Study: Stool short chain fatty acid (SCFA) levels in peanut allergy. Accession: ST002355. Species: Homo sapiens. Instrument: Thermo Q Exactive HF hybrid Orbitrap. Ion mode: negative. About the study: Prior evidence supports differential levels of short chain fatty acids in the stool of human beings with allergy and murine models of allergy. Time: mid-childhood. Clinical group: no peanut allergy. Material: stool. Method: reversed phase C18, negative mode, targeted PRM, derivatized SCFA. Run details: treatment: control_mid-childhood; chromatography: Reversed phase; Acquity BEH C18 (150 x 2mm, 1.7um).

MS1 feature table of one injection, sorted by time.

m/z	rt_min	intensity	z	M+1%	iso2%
307.1047	5.30	3.6e3	-	-	-
347.9421	5.30	4.1e3	-	-	-
182.9878	5.30	3.9e3	-	-	-
289.8855	5.31	6.0e3	-	-	-
182.9208	5.31	5.8e3	-	-	-
462.8791	5.31	3.8e3	-	-	-
420.1526	5.32	1.9e4	1	26	-
164.0344	5.32	4.1e3	-	-	-
274.9602	5.32	4.8e3	-	-	-
418.8458	5.32	4.3e3	-	-	-
219.9228	5.32	8.4e3	-	-	-
257.8190	5.32	4.4e3	-	-	-
221.9206	5.32	4.3e3	-	-	-
488.2605	5.32	4.1e3	-	-	-
390.9015	5.32	4.0e3	-	-	-
265.9276	5.32	3.8e3	-	-	-
180.9227	5.33	6.5e3	-	-	-
456.2498	5.33	5.5e3	-	-	-
438.8737	5.33	4.4e3	-	-	-
213.9821	5.33	4.1e3	-	-	-
264.9092	5.34	4.9e3	-	-	-
218.9339	5.34	4.4e3	-	-	-
385.8678	5.34	4.1e3	-	-	-
287.0885	5.34	3.8e3	-	-	-
174.9962	5.35	7.6e3	-	-	-
387.1146	5.35	4.1e3	-	-	-
390.8919	5.35	4.0e3	-	-	-
196.9462	5.35	1.6e4	-	-	-
321.1203	5.35	5.1e3	-	-	-
194.9363	5.35	4.3e3	-	-	-
319.9835	5.35	4.4e3	-	-	-
373.9052	5.35	3.9e3	-	-	-
475.8374	5.36	4.3e3	-	-	-
213.8871	5.36	4.2e3	-	-	-
464.8785	5.36	3.8e3	-	-	-
207.9755	5.36	3.8e3	-	-	-
184.0241	5.36	3.7e3	-	-	-
180.8118	5.36	5.9e3	-	-	-
367.9064	5.36	4.6e3	-	-	-
208.9731	5.36	4.2e3	-	-	-
180.9225	5.37	4.7e3	-	-	-
199.0969	5.37	4.1e3	-	-	-
308.0500	5.37	3.8e3	-	-	-
328.0899	5.37	7.4e3	-	-	-
289.8854	5.37	4.0e3	-	-	-
160.8411	5.37	3.9e3	-	-	-
227.1284	5.38	6.0e3	-	-	-
462.8789	5.38	4.3e3	-	-	-
365.0037	5.38	3.7e3	-	-	-
382.1060	5.38	2.3e4	1	19	-
331.1087	5.38	5.7e3	-	-	-
333.0817	5.38	5.1e3	-	-	-
304.0897	5.38	4.0e3	-	-	-
238.0829	5.39	9.5e3	-	-	-
294.9851	5.39	4.4e3	-	-	-
240.8705	5.39	4.3e3	-	-	-
231.8630	5.39	4.0e3	-	-	-
166.9259	5.39	9.5e3	-	-	-
278.9213	5.39	7.1e3	-	-	-
282.1095	5.39	4.6e3	-	-	-
184.8952	5.39	4.0e3	-	-	-
198.8846	5.39	3.8e3	-	-	-
180.9224	5.39	5.7e3	-	-	-
301.0709	5.40	5.1e3	-	-	-
316.8746	5.40	4.1e3	-	-	-
259.0136	5.40	3.6e3	-	-	-
176.8833	5.40	4.4e3	-	-	-
164.0344	5.40	4.2e3	-	-	-
350.0970	5.40	4.0e3	-	-	-
387.1146	5.40	3.8e3	-	-	-
164.9280	5.41	7.9e3	-	-	-
280.9193	5.41	4.1e3	-	-	-
385.9390	5.41	3.9e3	-	-	-
218.9339	5.42	3.7e3	-	-	-
174.9959	5.42	7.3e3	-	-	-
181.0152	5.42	5.8e3	-	-	-
180.9227	5.42	5.6e3	-	-	-
303.9319	5.42	4.5e3	-	-	-
180.9118	5.42	4.2e3	-	-	-
263.8893	5.42	3.8e3	-	-	-
365.8889	5.42	6.0e3	-	-	-
401.8852	5.42	5.6e3	-	-	-
390.9014	5.42	3.9e3	-	-	-
385.8678	5.42	3.8e3	-	-	-
191.9311	5.43	6.2e3	-	-	-
216.9090	5.43	4.4e3	-	-	-
222.9833	5.43	4.3e3	-	-	-
171.8310	5.43	4.3e3	-	-	-
155.0304	5.43	4.1e3	-	-	-
186.0012	5.43	4.0e3	-	-	-
405.8760	5.44	4.5e3	-	-	-
193.9260	5.44	4.4e3	-	-	-
336.1678	5.44	4.1e3	-	-	-
157.8713	5.45	9.0e3	-	-	-
240.9025	5.45	5.1e3	-	-	-
354.8956	5.45	4.6e3	-	-	-
257.9084	5.45	4.0e3	-	-	-
416.8467	5.45	3.7e3	-	-	-
194.9880	5.46	4.3e3	-	-	-
390.8743	5.46	4.1e3	-	-	-
257.8189	5.46	4.1e3	-	-	-
347.9420	5.46	3.6e3	-	-	-
462.8789	5.46	4.3e3	-	-	-
325.9063	5.46	4.0e3	-	-	-
311.8518	5.46	3.8e3	-	-	-
290.9031	5.46	3.6e3	-	-	-
376.9036	5.47	5.0e3	-	-	-
402.8987	5.47	4.5e3	-	-	-
163.0391	5.47	4.3e3	-	-	-
215.9260	5.47	3.7e3	-	-	-
334.8805	5.48	3.7e3	-	-	-
436.9774	5.48	9.2e3	-	-	-
322.0445	5.48	7.0e3	-	-	-
180.0833	5.48	5.7e3	-	-	-
152.0455	5.48	4.3e3	-	-	-
196.9462	5.49	1.6e4	-	-	-
225.0643	5.49	1.4e4	-	-	-
360.0426	5.49	1.1e4	-	-	-
262.0413	5.49	1.0e4	-	-	-
324.9535	5.49	7.8e3	-	-	-
323.9639	5.49	7.5e3	-	-	-
207.0116	5.49	7.2e3	-	-	-
327.8593	5.49	4.1e3	-	-	-
263.8894	5.49	3.6e3	-	-	-
198.9221	5.49	1.6e4	-	-	-
368.9900	5.49	1.6e4	-	-	-
290.8985	5.49	5.7e3	-	-	-
354.0257	5.49	4.8e3	-	-	-
328.8943	5.49	4.6e3	-	-	-
366.1716	5.50	9.4e3	-	-	-
321.9660	5.50	1.1e4	-	-	-
226.0715	5.50	8.9e3	-	-	-
235.8630	5.50	8.9e3	-	-	-
154.8975	5.50	6.8e3	-	-	-
159.1017	5.50	4.2e3	-	-	-
282.0262	5.50	3.9e3	-	-	-
200.9399	5.51	4.4e3	-	-	-
208.9730	5.51	4.1e3	-	-	-
221.8001	5.51	3.8e3	-	-	-
231.8534	5.51	3.6e3	-	-	-
174.9961	5.51	7.3e3	-	-	-
194.9363	5.51	4.3e3	-	-	-
464.8784	5.51	4.1e3	-	-	-
180.9225	5.52	6.3e3	-	-	-
290.9031	5.52	4.7e3	-	-	-
278.0182	5.52	4.3e3	-	-	-
217.1076	5.52	4.3e3	-	-	-
199.0969	5.52	3.8e3	-	-	-
181.8966	5.52	3.6e3	-	-	-
173.0810	5.52	2.3e4	-	-	-
230.8996	5.52	6.0e3	-	-	-
323.9091	5.52	5.3e3	-	-	-
213.8871	5.52	4.6e3	-	-	-
185.0059	5.52	4.4e3	-	-	-
154.9455	5.52	4.3e3	-	-	-
385.9388	5.52	4.2e3	-	-	-
186.0011	5.52	4.2e3	-	-	-
166.9069	5.52	4.1e3	-	-	-
176.8833	5.52	3.7e3	-	-	-
354.8957	5.53	4.6e3	-	-	-
198.8846	5.53	4.0e3	-	-	-
274.9602	5.53	3.9e3	-	-	-
182.9208	5.53	5.5e3	-	-	-
159.8684	5.53	4.2e3	-	-	-
239.1285	5.53	4.1e3	-	-	-
268.9070	5.53	4.0e3	-	-	-
226.9003	5.54	5.2e3	-	-	-
180.9225	5.54	5.0e3	-	-	-
168.9801	5.54	3.8e3	-	-	-
190.0138	5.55	7.1e3	-	-	-
324.9638	5.55	5.5e3	-	-	-
171.0191	5.55	5.4e3	-	-	-
298.9407	5.55	4.4e3	-	-	-
255.8219	5.55	3.7e3	-	-	-
287.9126	5.55	4.2e3	-	-	-
286.9696	5.55	4.1e3	-	-	-
295.9050	5.55	3.7e3	-	-	-
235.9892	5.55	1.1e4	-	-	-
174.9959	5.55	6.9e3	-	-	-
159.8858	5.55	4.9e3	-	-	-
385.8735	5.55	4.6e3	-	-	-
373.9051	5.55	4.0e3	-	-	-
255.8815	5.55	4.0e3	-	-	-
164.0343	5.55	4.0e3	-	-	-
181.0377	5.56	1.6e4	-	-	-
279.9376	5.56	7.1e3	-	-	-
213.8871	5.56	4.8e3	-	-	-
303.9319	5.56	4.1e3	-	-	-
410.8123	5.56	3.7e3	-	-	-
161.0446	5.56	3.7e3	-	-	-
303.9374	5.56	4.9e3	-	-	-
163.0391	5.56	4.0e3	-	-	-
277.9398	5.57	1.2e4	-	-	-
280.9272	5.57	9.2e3	-	-	-
201.9055	5.57	5.9e3	-	-	-
288.9530	5.57	5.0e3	-	-	-
222.9832	5.57	4.7e3	-	-	-
314.8737	5.57	4.5e3	-	-	-
290.9030	5.57	3.9e3	-	-	-
182.0448	5.57	9.3e3	-	-	-
